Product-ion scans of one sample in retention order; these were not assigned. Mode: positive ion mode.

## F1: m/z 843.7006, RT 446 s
# mz intensity
184.0731 183
785.6512 999
843.7004 171

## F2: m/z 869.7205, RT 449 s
# mz intensity
184.0727 170
811.5912 54
811.6642 999
869.7155 149

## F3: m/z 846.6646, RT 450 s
# mz intensity
184.0735 108
788.6136 999
846.6611 194

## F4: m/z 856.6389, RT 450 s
# mz intensity
184.0733 115
797.6210 12
798.6293 201
856.6407 999

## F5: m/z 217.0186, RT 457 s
# mz intensity
83.0492 28
98.9747 17
101.0607 12
111.0456 44
115.9619 19
133.9758 23
155.0705 110
173.0818 108
175.9835 39
217.0179 999

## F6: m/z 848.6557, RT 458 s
# mz intensity
184.0732 140
789.6144 19
790.6183 118
848.6511 999

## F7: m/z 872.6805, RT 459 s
# mz intensity
184.0730 114
814.6301 999

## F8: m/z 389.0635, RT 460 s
# mz intensity
116.9682 271
195.0356 999
371.0547 203
389.0648 75

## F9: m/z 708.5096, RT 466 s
# mz intensity
439.2011 56
495.2639 231
551.3254 205
607.3865 308
663.4535 595
667.2364 315
708.5165 999

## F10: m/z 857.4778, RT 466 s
# mz intensity
184.0729 185
195.0358 72
799.6614 999
857.4808 130

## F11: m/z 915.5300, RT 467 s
# mz intensity
59.0635 60
195.0355 91
253.0903 298
721.5058 999
855.5999 64
857.4717 72
915.5289 75

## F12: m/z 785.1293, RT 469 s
# mz intensity
184.0741 999
185.0778 67
750.5694 61

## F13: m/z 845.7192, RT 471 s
# mz intensity
184.0739 173
787.6664 999
845.7171 134

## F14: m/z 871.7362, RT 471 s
# mz intensity
184.0737 166
813.6809 999
871.7328 119

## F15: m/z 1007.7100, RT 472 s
# mz intensity
184.0734 121
813.6824 999
1007.7067 194

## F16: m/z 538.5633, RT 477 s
# mz intensity
59.0647 337
195.0450 15
221.1531 16
264.2671 35
281.0476 30
497.2816 24
503.4987 20
521.4882 229
521.5273 61
538.5679 999

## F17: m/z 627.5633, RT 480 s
# mz intensity
59.0626 709
195.0281 89
327.2470 116
339.7448 39
355.2796 121
522.4697 146
627.5667 999

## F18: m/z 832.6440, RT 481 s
# mz intensity
184.0717 494
361.2714 184
472.3507 140
649.5146 352
691.6005 180
773.4982 306
774.6365 999
803.1273 158
813.6914 210
814.6345 130

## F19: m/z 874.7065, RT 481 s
# mz intensity
184.0735 328
816.6489 999

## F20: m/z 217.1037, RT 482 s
# mz intensity
83.0519 116
98.9768 149
101.0622 82
111.0448 221
133.9749 142
155.0717 565
157.0154 96
173.0812 528
175.9837 214
217.1073 999

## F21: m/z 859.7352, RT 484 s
# mz intensity
184.0736 157
801.6818 999
859.7294 134

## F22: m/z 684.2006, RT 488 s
# mz intensity
207.0319 24
221.0839 56
266.9980 26
281.0495 39
341.0173 200
355.0699 144
359.0275 26
400.9826 29
429.0880 362
684.2010 999

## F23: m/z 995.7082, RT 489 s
# mz intensity
184.0731 121
801.6824 999
995.7086 184

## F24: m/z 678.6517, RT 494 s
# mz intensity
59.0636 107
263.2372 15
379.2796 26
381.2969 19
381.3116 15
407.3154 23
602.5958 25
643.5316 20
660.6125 26
678.6471 999

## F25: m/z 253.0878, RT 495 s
# mz intensity
59.0634 349
116.9685 566
134.9794 50
195.0365 999
253.0912 94

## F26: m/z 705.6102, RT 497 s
# mz intensity
59.0632 999
60.0653 167
116.9705 109
184.0733 450
195.0369 302
408.3200 68
600.5092 109
629.5998 93
629.6215 112
652.4604 86

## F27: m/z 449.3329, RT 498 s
# mz intensity
59.0634 743
195.0306 198
195.0421 265
197.0413 246
255.0980 140
330.9303 212
410.3267 828
419.3362 867
420.3303 479
449.3362 999

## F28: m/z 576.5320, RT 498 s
# mz intensity
479.3785 79
516.3499 27
559.3899 28
559.3999 71
576.5374 999

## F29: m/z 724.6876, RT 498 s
# mz intensity
59.0624 222
364.2480 132
496.2664 115
621.0397 129
666.6378 45
707.4984 92
724.6799 999

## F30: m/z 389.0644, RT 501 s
# mz intensity
116.9679 248
195.0358 999
371.0554 188
389.0676 67

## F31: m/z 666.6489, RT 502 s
# mz intensity
59.0633 68
311.2923 64
337.2752 30
369.3346 82
630.5931 25
631.5607 211
648.6222 185
649.3033 29
649.5385 29
666.6431 999

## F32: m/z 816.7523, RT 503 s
# mz intensity
184.0734 999
185.0766 258
758.5702 42
798.6902 110
814.0718 51

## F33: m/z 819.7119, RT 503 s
# mz intensity
184.0739 146
185.0765 60
186.0781 57
187.0829 18
761.5929 138
764.5847 14
801.6957 42
815.6914 41
816.6945 21
819.7078 999

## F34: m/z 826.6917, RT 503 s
# mz intensity
184.0732 347
654.6155 129
778.6110 254
815.6984 999
816.7020 73

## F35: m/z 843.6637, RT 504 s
# mz intensity
184.0740 725
185.0771 132
633.3726 68
645.6268 133
663.6395 130
784.5686 88
785.5900 999
825.6956 250
825.7183 87
837.6739 113

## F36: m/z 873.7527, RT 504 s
# mz intensity
184.0734 151
815.6990 999
873.7531 135

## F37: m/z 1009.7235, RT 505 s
# mz intensity
184.0736 122
815.6988 999
1009.7298 195

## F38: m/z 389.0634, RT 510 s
# mz intensity
116.9679 277
195.0365 999
371.0571 191
389.0660 54

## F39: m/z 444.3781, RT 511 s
# mz intensity
59.0641 460
315.1852 71
347.3188 375
427.3149 999
427.3732 582

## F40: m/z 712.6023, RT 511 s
# mz intensity
59.0637 45
267.2691 40
339.2919 287
413.3284 128
605.5394 255
671.2375 43
677.5709 999
694.6664 145
712.5977 562

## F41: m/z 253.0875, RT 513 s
# mz intensity
59.0635 395
116.9685 634
134.9785 48
195.0370 999
253.0911 72

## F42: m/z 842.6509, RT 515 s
# mz intensity
116.9703 64
184.0742 503
185.0771 58
195.0363 999
630.6169 53
784.5759 230
824.6865 41
824.7129 63

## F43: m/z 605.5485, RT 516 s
# mz intensity
217.0137 119
224.2358 98
236.2375 150
237.2402 135
265.2727 149
411.0469 200
587.5958 60
587.6260 53
588.4166 66
605.5485 999

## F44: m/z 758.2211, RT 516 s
# mz intensity
147.0651 21
221.0831 55
281.0506 244
299.0608 35
341.0168 114
355.0685 90
415.0357 88
429.0867 145
503.1060 207
758.2178 999

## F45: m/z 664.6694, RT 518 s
# mz intensity
59.0630 118
278.2911 47
279.2865 39
606.6089 28
629.5270 20
646.6403 182
647.5338 34
647.5584 27
647.6764 30
664.6698 999

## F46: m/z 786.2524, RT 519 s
# mz intensity
184.0727 798
786.2498 999

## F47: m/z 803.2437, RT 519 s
# mz intensity
59.0628 88
184.0736 125
185.0769 16
195.0339 12
591.0563 6
803.2432 999

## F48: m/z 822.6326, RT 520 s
# mz intensity
184.0722 54
217.0183 34
361.2737 51
628.5878 131
628.6132 37
763.5848 29
804.5844 23
804.7663 44
805.1329 30
822.6375 999

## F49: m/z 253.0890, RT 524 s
# mz intensity
59.0631 410
116.9682 636
134.9788 51
195.0360 999
253.0890 98

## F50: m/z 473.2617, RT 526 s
# mz intensity
59.0632 210
116.9664 186
195.0358 999
237.0820 786
279.0926 499
413.0368 57
417.2112 58
456.2456 60
456.4039 45
473.2677 732

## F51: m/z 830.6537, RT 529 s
# mz intensity
116.9674 40
184.0728 999
185.0764 123
195.0356 683
618.6205 56
812.6979 63

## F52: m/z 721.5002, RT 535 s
# mz intensity
59.0633 52
184.0745 12
369.3594 16
451.2290 19
580.5355 135
658.6119 14
658.6584 36
676.6533 19
704.4779 22
721.5052 999

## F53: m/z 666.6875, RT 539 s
# mz intensity
59.0627 168
279.0904 25
311.2903 21
369.3539 25
631.5673 46
647.1943 21
648.6444 59
648.6714 51
649.5338 21
666.6871 999

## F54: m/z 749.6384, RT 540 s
# mz intensity
59.0629 67
264.2674 210
614.6176 69
632.6306 999
650.6405 270
749.6274 708

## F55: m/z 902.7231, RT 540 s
# mz intensity
59.0625 65
195.0341 215
253.0888 999
708.6628 42
708.6917 121
843.6207 116
844.6890 50

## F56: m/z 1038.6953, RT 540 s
# mz intensity
184.0746 52
195.0364 511
371.0548 685
389.0665 999
614.5618 51
844.6673 61
844.7023 50

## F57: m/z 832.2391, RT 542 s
# mz intensity
221.0845 74
266.9988 23
281.0515 132
341.0180 51
355.0703 435
415.0370 54
429.0883 74
503.1071 73
577.1260 36
832.2382 999

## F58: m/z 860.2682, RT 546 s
# mz intensity
195.0353 99
561.4480 72
563.4639 125
565.4826 35
573.4863 86
575.5000 67
587.4614 49
589.4799 88
843.7031 41
860.2711 999

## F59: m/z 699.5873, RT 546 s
# mz intensity
370.3584 246
371.3751 141
429.3128 114
552.5034 193
579.5377 572
601.5082 378
636.6496 231
654.6642 514
682.4846 143
686.6477 999

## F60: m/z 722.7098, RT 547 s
# mz intensity
59.0630 101
278.2843 11
369.3528 12
425.3590 18
575.5020 10
646.6461 42
664.6613 9
704.6884 39
705.4954 21
722.7138 999

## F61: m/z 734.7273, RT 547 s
# mz intensity
184.0728 57
435.3506 115
437.3641 248
439.3840 51
461.3634 283
463.3789 98
547.4739 110
575.5045 999
699.5984 59
717.6064 83

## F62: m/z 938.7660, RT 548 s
# mz intensity
184.0707 62
575.4954 46
601.5136 90
623.4985 38
625.5115 37
744.5791 46
837.7039 37
880.7161 767
903.7528 310
938.7642 999

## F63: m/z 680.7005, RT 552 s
# mz intensity
367.3393 97
369.3475 91
439.2023 67
495.2668 208
551.3293 269
607.3915 387
662.6678 105
663.4535 999
680.7061 142

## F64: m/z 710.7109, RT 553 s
# mz intensity
411.3447 983
437.3608 999
439.3777 630
465.3924 673
467.4088 253
493.4238 772
521.4564 847
549.4840 773
577.5179 313
710.7053 181

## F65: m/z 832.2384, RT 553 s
# mz intensity
184.0718 39
221.0829 61
281.0517 69
355.0698 235
400.9817 24
429.0858 83
577.1297 28
649.5345 23
773.5112 61
832.2407 999

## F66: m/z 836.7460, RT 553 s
# mz intensity
184.0708 137
517.4225 206
523.4702 430
537.4500 911
549.4833 673
563.4687 999
565.4820 505
577.5274 136
591.5019 633
819.7020 371

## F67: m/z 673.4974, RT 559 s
# mz intensity
358.3407 237
638.6166 999

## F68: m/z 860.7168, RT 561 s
# mz intensity
195.0366 999
196.0393 205
549.4833 508
561.4454 155
575.5030 520
587.4608 307
601.5239 294
696.5922 429
756.6059 381
843.7111 818

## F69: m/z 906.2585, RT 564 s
# mz intensity
221.0850 54
281.0518 62
295.1036 21
341.0190 76
355.0712 215
415.0374 20
429.0897 307
503.1075 28
889.2306 21
906.2581 999

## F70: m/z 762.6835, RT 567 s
# mz intensity
184.0739 151
463.3769 317
465.3933 419
467.4080 193
489.3938 515
491.4106 213
517.4257 130
547.4720 223
575.5023 999
603.5312 365

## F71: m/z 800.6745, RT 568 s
# mz intensity
264.2684 190
502.4993 183
599.5015 52
782.7341 999
800.6712 431

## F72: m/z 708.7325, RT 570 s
# mz intensity
59.0646 111
295.2224 82
369.3471 782
651.2218 81
663.4576 312
667.2303 226
673.6002 312
673.6404 166
690.6849 84
708.7351 999

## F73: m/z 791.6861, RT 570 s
# mz intensity
59.0637 47
184.0741 46
195.0360 23
491.4088 35
494.4190 50
548.4689 46
573.4827 38
773.5583 27
774.6819 46
791.6876 999

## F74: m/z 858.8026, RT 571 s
# mz intensity
184.0733 67
195.0349 43
547.4695 999
549.4866 776
573.4875 81
575.5015 328
599.4971 91
823.6765 43
841.6880 314

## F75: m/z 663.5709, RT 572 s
# mz intensity
161.1344 53
243.2070 57
277.2128 155
295.2269 235
369.3501 779
495.2661 170
551.3409 37
607.3837 133
607.4059 43
663.5637 999

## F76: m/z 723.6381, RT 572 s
# mz intensity
59.0613 63
59.0731 29
341.2921 42
582.5477 42
688.4857 181
688.6277 219
705.6925 69
705.7120 31
706.4995 336
723.6290 999

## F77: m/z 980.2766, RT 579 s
# mz intensity
221.0847 57
281.0522 123
295.1032 25
341.0189 66
355.0711 146
415.0365 39
429.0898 214
503.1080 173
963.2470 32
980.2764 999

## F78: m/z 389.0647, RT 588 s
# mz intensity
116.9685 275
134.9782 40
195.0361 999
371.0537 190
389.0659 65

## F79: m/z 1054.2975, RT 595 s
# mz intensity
221.0848 67
281.0511 105
341.0181 44
355.0704 260
415.0371 36
429.0888 154
503.1076 135
577.1244 42
1037.2682 49
1054.2922 999

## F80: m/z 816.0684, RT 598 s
# mz intensity
184.0729 999
517.4143 61
518.5374 73
543.4338 69
571.4701 53
575.4988 51
577.5187 178
622.0225 57
758.5362 57
798.7575 88

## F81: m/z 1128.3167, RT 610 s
# mz intensity
221.0838 33
281.0514 39
295.1033 15
341.0180 22
355.0703 114
429.0883 126
503.1062 41
577.1238 13
1111.2858 34
1128.3118 999

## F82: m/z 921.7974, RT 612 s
# mz intensity
575.5031 612
576.5065 999
599.5023 128
600.5059 228
623.5023 106
624.5062 249
647.5029 118
648.5052 317
650.5225 66
904.7454 350

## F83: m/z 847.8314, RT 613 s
# mz intensity
547.4709 511
548.4741 716
549.4855 775
550.4882 999
573.4861 644
574.4892 934
575.5012 632
576.5038 873
602.5210 711
830.7302 415

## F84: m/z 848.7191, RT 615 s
# mz intensity
548.4726 329
549.4808 543
550.4897 678
551.4937 741
574.4904 688
575.4948 999
576.5048 544
577.5087 644
603.5234 308
831.7303 273

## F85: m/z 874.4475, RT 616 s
# mz intensity
574.4904 295
575.4994 626
576.5050 999
577.5087 684
599.5023 248
600.5057 703
601.5106 585
602.5212 211
603.5247 169
857.7483 438

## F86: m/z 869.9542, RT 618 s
# mz intensity
547.4618 148
561.4869 904
563.5001 999
572.4646 177
573.4877 337
575.5038 605
587.5092 548
589.5214 366
601.5220 675
603.5297 97

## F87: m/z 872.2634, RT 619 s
# mz intensity
261.2213 63
263.2371 52
313.2744 53
573.4870 612
575.5015 999
577.5180 598
599.5015 931
601.5180 404
837.7305 80
855.7423 570

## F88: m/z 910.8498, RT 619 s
# mz intensity
563.4987 127
577.5172 307
589.5172 999
611.5017 301
613.5185 181
623.5015 199
625.5181 153
637.5168 236
892.8478 604
893.7588 460

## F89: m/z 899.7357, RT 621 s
# mz intensity
576.5066 271
578.5221 191
599.5026 619
600.5059 962
601.5186 649
602.5209 999
603.5348 282
604.5373 542
626.5220 353
882.7606 895

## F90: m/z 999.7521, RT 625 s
# mz intensity
116.9672 43
195.0356 999
601.5131 44
939.7537 117
982.6981 141
999.7558 931

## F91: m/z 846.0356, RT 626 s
# mz intensity
243.2097 94
369.3522 999
547.4550 141
548.4676 106
549.4991 106
573.4974 108
574.4806 108
600.5026 184
828.7775 173
828.8096 173

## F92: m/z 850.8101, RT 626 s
# mz intensity
549.4874 166
550.4922 479
551.4976 590
552.5083 358
553.5107 365
575.5034 251
576.5081 837
577.5117 999
578.5234 283
579.5266 337

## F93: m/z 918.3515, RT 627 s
# mz intensity
612.8860 242
613.8902 999
614.8986 233
918.3491 675

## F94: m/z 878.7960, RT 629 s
# mz intensity
577.5084 122
578.5125 196
579.5209 187
580.5272 132
581.5286 78
603.5241 111
604.5282 151
605.5307 116
861.7693 45
878.7962 999

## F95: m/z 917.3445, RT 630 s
# mz intensity
611.8786 139
612.8832 999
613.8907 723
614.8945 85
917.3408 870

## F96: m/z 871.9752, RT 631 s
# mz intensity
252.2695 198
369.3500 408
572.5704 790
573.4850 249
574.4908 222
574.5939 999
575.4960 548
599.5005 412
600.6055 248
854.8297 620

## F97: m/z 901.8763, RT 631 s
# mz intensity
578.5228 211
599.5034 208
600.5071 380
601.5175 740
602.5201 999
603.5336 599
604.5361 807
627.5351 122
628.5381 290
884.7762 644

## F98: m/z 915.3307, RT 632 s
# mz intensity
59.0634 16
609.8674 35
610.8727 371
611.8801 399
612.8855 237
613.8895 90
915.3333 999

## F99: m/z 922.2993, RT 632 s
# mz intensity
577.5244 21
601.5136 7
610.8779 11
611.8842 8
612.8913 13
614.8942 15
615.8936 37
616.8964 38
617.8952 24
922.2989 999

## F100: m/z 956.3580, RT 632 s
# mz intensity
59.0634 59
100.1114 55
603.5291 33
603.5511 29
921.8683 39
922.2903 46
938.8044 33
938.8777 32
939.8132 64
956.3566 999

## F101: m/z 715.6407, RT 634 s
# mz intensity
369.3515 839
370.3555 999

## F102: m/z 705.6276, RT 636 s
# mz intensity
184.0732 89
201.1601 82
203.1806 57
215.1866 64
243.2094 68
247.2397 57
259.2403 64
287.2710 115
313.2844 103
369.3520 999

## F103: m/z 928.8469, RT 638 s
# mz intensity
604.5366 212
605.5456 513
606.5517 999
607.5557 965
626.5226 309
627.5253 499
628.5364 417
629.5396 596
655.5558 182
911.7945 741

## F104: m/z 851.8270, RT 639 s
# mz intensity
549.4863 46
550.4897 86
551.5013 509
552.5042 743
577.5161 694
578.5191 999
580.5337 55

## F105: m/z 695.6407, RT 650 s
# mz intensity
369.3521 346
370.3544 955
371.3582 999
372.3600 434
580.5352 250
695.6386 731

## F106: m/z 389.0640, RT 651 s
# mz intensity
116.9685 273
134.9793 45
195.0369 999
371.0558 184
389.0675 63

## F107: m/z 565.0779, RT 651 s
# mz intensity
195.0355 287
310.9942 74
329.0081 148
371.0554 999

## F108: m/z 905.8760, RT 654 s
# mz intensity
578.5213 108
603.5336 525
604.5367 799
605.5483 706
606.5504 999
607.5659 64
608.5678 136
631.5654 68
632.5677 162
888.8074 80

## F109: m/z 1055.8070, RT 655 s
# mz intensity
116.9681 61
195.0359 662
579.5406 37
867.8076 74
871.7723 77
1037.9750 30
1038.0073 53
1055.8158 999

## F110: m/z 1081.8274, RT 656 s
# mz intensity
116.9685 38
195.0366 833
887.7338 115
1081.8268 999

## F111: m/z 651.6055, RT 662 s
# mz intensity
81.0704 36
195.0348 181
237.0854 35
363.3242 254
369.3482 392
375.3166 19
375.3441 28
633.4297 22
633.6357 55
651.6080 999

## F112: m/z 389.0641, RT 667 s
# mz intensity
116.9684 248
195.0359 999
371.0539 234
389.0633 74

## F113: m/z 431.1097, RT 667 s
# mz intensity
116.9685 165
195.0356 667
237.0828 999
431.1091 91

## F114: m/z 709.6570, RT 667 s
# mz intensity
59.0632 431
237.0824 36
674.4371 60
691.6826 182
709.6596 999

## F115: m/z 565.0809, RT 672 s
# mz intensity
195.0365 239
310.9963 49
329.0063 147
371.0537 999
565.0786 90

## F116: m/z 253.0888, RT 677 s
# mz intensity
59.0629 455
116.9685 660
134.9789 56
195.0365 999
253.0878 124

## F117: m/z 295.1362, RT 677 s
# mz intensity
116.9679 426
134.9785 48
195.0353 848
237.0826 999

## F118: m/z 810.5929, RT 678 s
# mz intensity
184.0726 121
523.4768 13
537.4850 82
551.4876 24
565.5317 15
627.5471 16
750.5895 13
751.5023 16
751.5294 11
810.5974 999

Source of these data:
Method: positive mode
Run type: pooled QC
Dataset: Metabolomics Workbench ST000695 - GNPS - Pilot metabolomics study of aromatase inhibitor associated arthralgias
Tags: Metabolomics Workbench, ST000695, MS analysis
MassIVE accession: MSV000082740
